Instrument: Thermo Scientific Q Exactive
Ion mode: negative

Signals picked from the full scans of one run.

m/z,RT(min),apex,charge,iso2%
217.997,2.58,4.0e4,-,-
217.035,2.58,3.2e4,-,-
198.954,2.59,1.7e5,-,-
128.892,2.59,1.4e5,-,-
131.014,2.59,1.1e5,-,-
279.039,2.59,7.2e4,-,-
302.066,2.59,6.9e4,-,-
148.028,2.59,5.9e4,-,-
218.993,2.59,5.5e4,-,-
257.819,2.59,4.9e4,-,-
254.939,2.59,4.0e4,-,-
197.958,2.59,3.9e4,-,-
126.987,2.59,3.0e4,-,-
94.965,2.60,1.7e5,-,-
218.965,2.60,9.1e4,-,-
252.942,2.60,8.6e4,-,-
132.946,2.60,5.4e4,-,-
96.962,2.60,5.3e4,-,-
138.056,2.60,3.9e4,-,-
618.176,2.60,3.8e4,-,-
164.838,2.61,1.5e5,-,-
150.056,2.61,1.5e5,-,-
79.957,2.61,8.3e4,-,-
168.832,2.61,6.7e4,-,-
165.981,2.61,3.9e4,-,-
102.028,2.61,3.0e4,-,-
225.026,2.62,2.5e5,-,-
223.029,2.62,2.3e5,-,-
159.905,2.62,1.4e5,1,-
122.976,2.62,6.1e4,-,-
210.842,2.62,4.7e4,-,-
258.055,2.62,4.6e4,-,-
322.077,2.62,4.6e4,-,-
261.055,2.62,4.4e4,-,-
111.947,2.62,4.2e4,-,-
155.046,2.62,3.0e4,-,-
244.100,2.63,2.6e5,-,-
173.009,2.63,2.5e5,-,-
158.847,2.63,2.5e5,-,-
132.900,2.63,1.7e5,-,-
99.009,2.63,1.4e5,-,-
166.051,2.63,1.4e5,-,-
137.892,2.63,1.3e5,-,-
186.925,2.63,8.8e4,-,-
124.988,2.63,8.0e4,-,-
112.988,2.63,7.7e4,-,-
280.076,2.63,7.5e4,-,-
152.884,2.63,7.4e4,-,-
97.965,2.63,5.4e4,-,-
199.714,2.63,5.2e4,-,-
236.005,2.63,4.9e4,-,-
211.036,2.63,4.9e4,-,-
250.048,2.63,4.4e4,-,-
162.773,2.63,4.1e4,-,-
145.014,2.63,3.8e4,-,-
317.059,2.63,3.7e4,-,-
218.000,2.63,3.5e4,-,-
213.186,2.63,3.5e4,-,-
76.012,2.63,3.2e4,-,-
172.842,2.64,2.9e5,-,-
174.839,2.64,2.8e5,-,-
417.322,2.64,2.3e5,1,-
196.811,2.64,2.0e5,-,-
243.010,2.64,1.7e5,-,-
171.832,2.64,1.5e5,-,-
157.863,2.64,9.4e4,-,-
111.009,2.64,8.4e4,-,-
213.052,2.64,8.2e4,-,-
156.866,2.64,7.9e4,-,-
119.976,2.64,7.2e4,-,-
243.103,2.64,6.5e4,-,-
171.831,2.64,6.3e4,-,-
100.004,2.64,5.9e4,-,-
173.829,2.64,5.3e4,-,-
151.874,2.64,5.0e4,-,-
319.056,2.64,4.0e4,-,-
138.890,2.64,3.6e4,-,-
162.982,2.64,3.1e4,-,-
141.030,2.64,3.0e4,-,-
340.943,2.64,3.0e4,-,-
169.834,2.65,3.5e5,-,-
136.862,2.65,1.8e5,-,-
189.861,2.65,9.8e4,-,-
176.836,2.65,8.7e4,-,-
199.134,2.65,4.8e4,-,-
228.026,2.65,4.8e4,-,-
242.042,2.65,4.8e4,-,-
330.919,2.65,4.1e4,-,-
130.992,2.65,4.0e4,-,-
173.843,2.65,4.0e4,-,-
162.906,2.65,3.4e4,-,-
99.020,2.65,3.2e4,-,-
154.881,2.65,3.0e4,-,-
195.087,2.65,3.0e4,-,-
191.859,2.66,5.3e4,-,-
86.025,2.66,3.8e4,-,-
175.840,2.66,3.3e4,-,-
96.939,2.66,3.2e4,-,-
154.869,2.67,1.1e5,-,-
177.845,2.67,7.3e4,-,-
97.030,2.67,6.7e4,-,-
141.995,2.67,5.5e4,-,-
139.998,2.68,1.5e5,-,-
150.887,2.68,8.0e4,-,-
199.895,2.68,5.1e4,-,-
208.845,2.68,3.5e4,-,-
127.015,2.68,3.4e4,-,-
179.038,2.69,1.9e5,-,-
266.804,2.69,5.4e4,-,-
270.798,2.69,5.2e4,-,-
219.855,2.69,4.4e4,-,-
120.988,2.69,4.4e4,-,-
199.715,2.69,4.4e4,-,-
77.015,2.69,3.7e4,-,-
157.087,2.70,2.1e5,-,-
197.897,2.70,1.1e5,-,-
185.118,2.70,8.7e4,-,-
83.049,2.70,7.7e4,-,-
268.801,2.70,7.6e4,-,-
122.025,2.70,5.8e4,-,-
221.852,2.70,4.1e4,-,-
248.973,2.70,3.8e4,-,-
169.835,2.70,3.3e4,-,-
140.994,2.71,3.3e5,-,-
142.991,2.71,1.1e5,-,-
179.842,2.71,7.6e4,-,-
121.072,2.71,4.6e4,-,-
177.040,2.72,3.1e4,-,-
121.944,2.73,1.1e5,-,-
187.861,2.73,1.1e5,-,-
141.868,2.73,3.8e4,-,-
95.050,2.73,3.0e4,-,-
119.947,2.75,3.0e5,-,-
114.031,2.75,5.6e4,-,-
140.964,2.76,3.1e5,-,-
198.892,2.76,4.2e4,-,-
189.858,2.77,7.5e4,-,-
83.001,2.77,6.9e4,-,-
160.843,2.77,5.7e4,-,-
123.858,2.77,3.8e4,-,-
182.921,2.77,3.7e4,-,-
141.071,2.78,3.1e5,-,-
136.040,2.78,6.0e4,-,-
222.937,2.78,5.0e4,-,-
223.798,2.78,3.7e4,-,-
134.916,2.78,3.7e4,-,-
202.026,2.79,6.3e4,-,-
158.989,2.79,5.0e4,-,-
159.879,2.79,3.7e4,-,-
127.001,2.80,2.3e5,-,-
134.815,2.80,3.6e4,-,-
132.819,2.80,3.4e4,-,-
155.010,2.81,3.3e5,-,-
89.051,2.81,9.2e4,-,-
180.926,2.81,3.7e4,-,-
138.860,2.82,1.4e5,-,-
157.871,2.82,7.3e4,-,-
171.027,2.82,3.4e4,-,-
221.800,2.83,3.6e4,-,-
105.955,2.83,3.2e4,-,-
144.075,2.83,3.2e4,-,-
112.015,2.83,3.1e4,-,-
143.021,2.84,2.3e5,-,-
157.872,2.84,1.3e5,-,-
92.034,2.84,1.1e5,-,-
127.997,2.84,5.7e4,-,-
176.002,2.84,3.2e4,-,-
114.020,2.85,7.3e4,-,-
164.140,2.85,6.8e4,-,-
83.049,2.85,4.9e4,-,-
123.858,2.85,3.4e4,-,-
115.021,2.86,8.6e4,-,-
224.803,2.86,3.8e4,-,-
254.015,2.87,1.1e5,-,-
138.988,2.87,1.0e5,-,-
307.112,2.87,7.4e4,-,-
219.077,2.87,5.2e4,-,-
159.869,2.87,5.1e4,-,-
263.012,2.88,4.0e4,-,-
165.038,2.90,2.8e5,-,-
168.013,2.90,1.0e5,-,-
103.025,2.90,6.0e4,-,-
218.002,2.90,5.0e4,-,-
121.073,2.90,3.8e4,-,-
180.924,2.91,1.8e5,-,-
203.023,2.91,6.5e4,-,-
182.922,2.91,6.4e4,-,-
305.023,2.91,4.9e4,-,-
167.016,2.91,4.6e4,-,-
299.006,2.91,3.9e4,-,-
164.042,2.92,1.3e5,-,-
122.035,2.92,3.3e4,-,-
202.029,2.92,3.0e4,-,-
141.070,2.93,3.1e5,-,-
179.038,2.93,1.9e5,-,-
174.992,2.93,7.0e4,-,-
139.020,2.93,5.3e4,-,-
173.118,2.93,3.7e4,-,-
183.992,2.93,3.6e4,-,-
157.077,2.93,3.4e4,-,-
328.984,2.93,3.1e4,-,-
151.023,2.93,3.1e4,-,-
232.975,2.94,5.8e4,-,-
216.088,2.94,4.1e4,-,-
153.031,2.94,3.4e4,-,-
300.106,2.95,6.3e4,-,-
124.984,2.95,4.2e4,-,-
101.981,2.95,3.2e4,-,-
244.100,2.96,3.5e5,1,-
140.963,2.96,3.0e5,-,-
146.082,2.96,1.8e5,-,-
160.936,2.96,1.5e5,-,-
88.040,2.96,1.3e5,-,-
239.060,2.96,6.5e4,-,-
141.056,2.96,6.1e4,-,-
133.051,2.96,5.7e4,-,-
165.069,2.96,4.8e4,-,-
328.078,2.96,4.7e4,-,-
159.939,2.96,4.4e4,-,-
219.101,2.96,4.0e4,-,-
118.066,2.96,3.8e4,-,-
132.992,2.96,3.5e4,-,-
246.075,2.97,3.1e5,1,-
175.025,2.97,1.2e5,-,-
285.086,2.97,7.7e4,-,-
116.044,2.97,7.4e4,-,-
243.103,2.97,7.3e4,-,-
307.095,2.97,6.8e4,-,-
222.030,2.97,4.7e4,-,-
437.214,2.97,4.6e4,-,-
249.049,2.97,4.2e4,-,-
363.202,2.97,3.2e4,-,-
114.936,2.98,2.0e5,-,-
116.051,2.98,1.1e5,-,-
144.045,2.98,1.0e5,-,-
158.939,2.98,8.3e4,-,-
154.051,2.98,3.1e4,-,-
176.983,2.98,3.0e4,-,-
234.976,2.99,1.3e5,-,-
165.056,2.99,6.3e4,-,-
253.031,2.99,5.4e4,-,-
158.061,2.99,4.9e4,-,-
123.946,2.99,3.8e4,-,-
227.129,2.99,3.4e4,-,-
270.942,2.99,3.3e4,-,-
156.067,2.99,3.0e4,-,-
162.056,3.00,1.5e5,-,-
151.026,3.00,1.4e5,-,-
169.087,3.00,1.2e5,-,-
143.991,3.00,1.1e5,-,-
177.077,3.00,8.8e4,-,-
183.102,3.00,8.7e4,-,-
236.971,3.00,6.0e4,-,-
162.960,3.00,3.9e4,-,-
216.041,3.00,3.1e4,-,-
171.103,3.01,2.5e5,-,-
204.971,3.01,8.0e4,-,-
246.981,3.01,7.5e4,-,-
148.906,3.01,7.1e4,-,-
295.050,3.01,5.6e4,-,-
124.905,3.01,3.7e4,-,-
286.974,3.01,3.6e4,-,-
118.005,3.01,3.6e4,-,-
161.036,3.01,3.1e4,-,-
341.076,3.02,3.9e4,-,-
181.009,3.03,8.8e4,-,-
123.989,3.04,6.8e4,-,-
144.992,3.04,4.3e4,-,-
99.926,3.05,9.7e4,-,-
216.098,3.05,5.6e4,-,-
139.015,3.07,3.0e4,-,-
257.103,3.08,3.2e4,-,-
208.985,3.09,2.5e5,-,-
140.964,3.09,1.9e5,-,-
269.964,3.09,3.4e4,-,-
229.144,3.09,3.1e4,-,-
79.957,3.10,2.4e5,-,-
322.069,3.10,1.0e5,-,-
74.024,3.10,8.6e4,-,-
180.981,3.10,5.3e4,-,-
84.022,3.10,4.0e4,-,-
116.035,3.11,2.4e5,-,-
130.039,3.11,1.8e5,-,-
143.916,3.11,9.0e4,-,-
102.020,3.11,5.4e4,-,-
497.172,3.11,5.0e4,-,-
215.104,3.11,4.0e4,-,-
96.009,3.11,3.0e4,-,-
123.963,3.12,2.2e5,-,-
319.094,3.12,1.3e5,-,-
231.124,3.12,4.5e4,-,-
215.129,3.12,4.3e4,-,-
158.020,3.12,4.1e4,-,-
206.049,3.12,4.0e4,-,-
384.088,3.13,1.9e5,-,-
259.073,3.13,1.5e5,-,-
181.014,3.13,1.1e5,-,-
250.068,3.13,9.2e4,-,-
144.030,3.13,9.1e4,-,-
200.020,3.13,8.6e4,-,-
181.029,3.13,6.6e4,-,-
173.093,3.13,6.4e4,-,-
274.112,3.13,4.9e4,-,-
215.067,3.13,4.5e4,-,-
230.103,3.13,4.0e4,-,-
273.000,3.13,3.6e4,-,-
126.020,3.13,3.6e4,-,-
227.937,3.13,3.4e4,-,-
105.955,3.13,3.3e4,-,-
216.099,3.14,3.5e5,-,-
130.135,3.14,3.4e5,-,-
231.099,3.14,2.9e5,-,-
362.106,3.14,2.8e5,-,-
112.041,3.14,1.1e5,-,-
184.958,3.14,1.0e5,-,-
127.077,3.14,9.8e4,-,-
173.057,3.14,9.5e4,-,-
201.113,3.14,8.8e4,-,-
149.045,3.14,7.1e4,-,-
238.091,3.14,6.7e4,-,-
199.061,3.14,6.2e4,-,-
199.038,3.14,6.1e4,-,-
279.094,3.14,5.8e4,-,-
168.981,3.14,4.8e4,-,-
132.030,3.14,4.6e4,-,-
475.190,3.14,4.5e4,-,-
250.039,3.14,4.3e4,-,-
133.014,3.14,3.9e4,-,-
200.986,3.14,3.7e4,-,-
196.073,3.14,3.7e4,-,-
319.140,3.14,3.6e4,-,-
227.092,3.14,3.0e4,-,-
305.045,3.15,3.0e5,1,-
135.030,3.15,2.9e5,-,-
96.960,3.15,1.9e5,-,-
105.019,3.15,1.4e5,-,-
106.981,3.15,7.5e4,-,-
299.092,3.15,7.2e4,-,-
238.088,3.15,6.8e4,-,-
145.062,3.15,4.9e4,-,-
157.014,3.15,4.9e4,-,-
172.025,3.15,4.8e4,-,-
125.072,3.15,3.9e4,-,-
127.052,3.15,3.6e4,-,-
259.082,3.15,3.3e4,-,-
99.006,3.15,3.4e5,-,-
143.071,3.15,3.3e5,-,-
271.004,3.15,3.2e5,-,-
171.066,3.15,2.4e5,-,-
71.014,3.15,2.2e5,-,-
219.087,3.15,2.1e5,-,-
252.055,3.15,2.0e5,-,-
249.022,3.15,2.0e5,-,-
337.044,3.15,1.9e5,-,-
125.007,3.15,1.9e5,-,-
350.109,3.15,1.6e5,-,-
154.966,3.15,1.4e5,-,-
203.092,3.15,1.4e5,-,-
263.113,3.15,1.0e5,-,-
527.134,3.15,1.0e5,-,-
233.103,3.15,9.8e4,-,-
349.081,3.15,9.6e4,-,-
217.072,3.15,9.5e4,-,-
203.056,3.15,9.2e4,-,-
360.072,3.15,8.9e4,-,-
215.056,3.15,8.5e4,-,-
125.004,3.15,8.0e4,-,-
150.023,3.15,7.7e4,-,-
191.020,3.15,6.3e4,-,-
221.067,3.15,6.3e4,-,-
173.009,3.15,5.8e4,-,-
278.070,3.15,5.6e4,-,-
229.072,3.15,5.6e4,-,-
125.097,3.15,5.5e4,-,-
229.108,3.15,5.3e4,-,-
185.045,3.15,5.2e4,-,-
191.056,3.15,4.8e4,-,-
247.119,3.15,4.6e4,-,-
239.023,3.15,4.6e4,-,-
182.997,3.15,4.4e4,-,-
95.980,3.15,4.3e4,-,-
235.082,3.15,4.2e4,-,-
111.947,3.15,4.1e4,-,-
418.000,3.15,3.8e4,-,-
96.977,3.15,3.7e4,-,-
139.051,3.15,3.5e4,-,-
81.953,3.15,3.5e4,-,-
163.076,3.15,3.4e4,-,-
156.030,3.15,3.4e4,-,-
310.996,3.15,3.3e4,-,-
197.082,3.15,3.3e4,-,-
182.046,3.15,3.1e4,-,-
276.055,3.15,3.1e4,-,-
187.061,3.16,3.1e5,-,-
122.976,3.16,2.0e5,-,-
157.051,3.16,1.6e5,-,-
231.087,3.16,1.3e5,-,-
217.108,3.16,1.1e5,-,-
236.974,3.16,1.1e5,-,-
187.025,3.16,7.0e4,-,-
